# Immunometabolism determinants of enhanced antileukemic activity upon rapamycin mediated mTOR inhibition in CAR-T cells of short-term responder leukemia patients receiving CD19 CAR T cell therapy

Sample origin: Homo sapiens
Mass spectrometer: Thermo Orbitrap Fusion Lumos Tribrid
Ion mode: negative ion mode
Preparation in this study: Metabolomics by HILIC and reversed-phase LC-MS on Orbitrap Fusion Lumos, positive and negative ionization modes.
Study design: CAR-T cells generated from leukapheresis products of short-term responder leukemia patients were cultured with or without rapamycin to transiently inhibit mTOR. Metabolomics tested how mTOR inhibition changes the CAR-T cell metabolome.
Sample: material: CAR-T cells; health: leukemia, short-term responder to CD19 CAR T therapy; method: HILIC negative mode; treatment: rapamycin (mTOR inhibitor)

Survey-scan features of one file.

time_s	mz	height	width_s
727	252.979	1.0e5	16
727	212.927	9.1e4	16
727	287.912	8.4e4	18
727	328.959	6.9e4	14
727	130.957	6.1e4	17
727	116.973	6.0e4	8
727	268.901	5.9e4	18
727	211.931	5.3e4	23
727	330.956	4.7e4	9
727	346.879	4.4e4	15
727	132.953	4.2e4	10
727	289.908	4.1e4	16
728	288.969	6.7e4	4
728	236.971	2.5e5	45
728	115.004	2.2e5	5
728	396.931	7.9e4	19
728	414.887	6.0e4	18
728	358.946	6.0e4	21
728	314.874	4.6e4	16
728	352.929	4.4e4	27
729	254.961	3.6e5	27
729	314.928	3.2e5	28
729	156.997	2.8e5	83
729	370.869	2.4e5	16
729	293.891	1.3e5	25
729	311.902	1.1e5	25
729	294.888	1.0e5	17
729	312.899	1.0e5	18
729	336.910	8.9e4	19
729	276.943	8.9e4	27
729	336.964	8.3e4	21
729	260.975	6.0e4	27
729	364.889	6.0e4	16
729	295.005	5.8e4	27
729	316.926	5.8e4	19
729	394.905	5.4e4	16
729	141.023	5.0e4	16
729	173.957	4.0e5	30
729	233.924	3.9e5	29
729	292.946	3.4e5	25
729	94.981	2.7e5	9
729	334.939	2.0e5	17
729	313.931	1.7e5	23
729	434.861	7.0e4	18
729	156.001	6.1e4	95
729	270.926	6.0e4	26
729	294.942	5.8e4	18
729	293.946	5.2e4	24
729	195.051	5.1e4	23
729	262.990	4.3e4	16
729	213.002	4.1e4	27
730	299.029	4.5e4	20
730	288.947	4.4e4	23
730	158.993	5.9e4	82
730	141.024	4.6e4	16
731	315.927	7.6e4	21
731	235.920	5.3e4	25
731	290.942	4.5e4	25
731	235.954	2.7e5	59
731	121.030	2.2e5	27
731	299.006	1.3e5	29
731	76.970	6.5e4	83
731	246.958	5.9e4	49
731	234.929	4.2e4	25
731	215.960	4.1e4	23
732	203.031	5.3e4	5
732	101.024	2.5e5	50
732	115.040	2.1e5	28
732	155.947	7.5e4	29
732	233.979	6.5e4	32
733	118.023	6.7e4	36
733	306.961	4.4e4	27
734	368.038	1.8e5	10
734	510.062	1.3e5	11
734	173.004	9.3e4	18
734	532.044	6.5e4	10
734	136.991	5.3e4	93
734	293.176	3.4e5	73
734	147.030	1.8e5	26
734	424.033	1.3e5	6
734	466.015	1.2e5	12
734	356.041	7.4e4	4
734	243.062	5.0e4	4
734	245.103	4.0e4	24
735	131.035	3.0e5	19
735	94.981	2.8e5	6
735	129.056	1.6e5	73
735	132.868	1.6e5	89
735	194.906	1.5e5	76
735	450.041	1.4e5	10
735	263.940	1.1e5	23
735	117.929	6.8e4	91
735	502.010	5.0e4	5
735	201.077	4.5e4	13
735	203.056	4.5e4	21
735	693.120	4.4e4	6
735	715.102	4.3e4	5
735	253.009	1.5e5	9
735	326.961	5.8e4	6
735	231.087	5.1e4	27
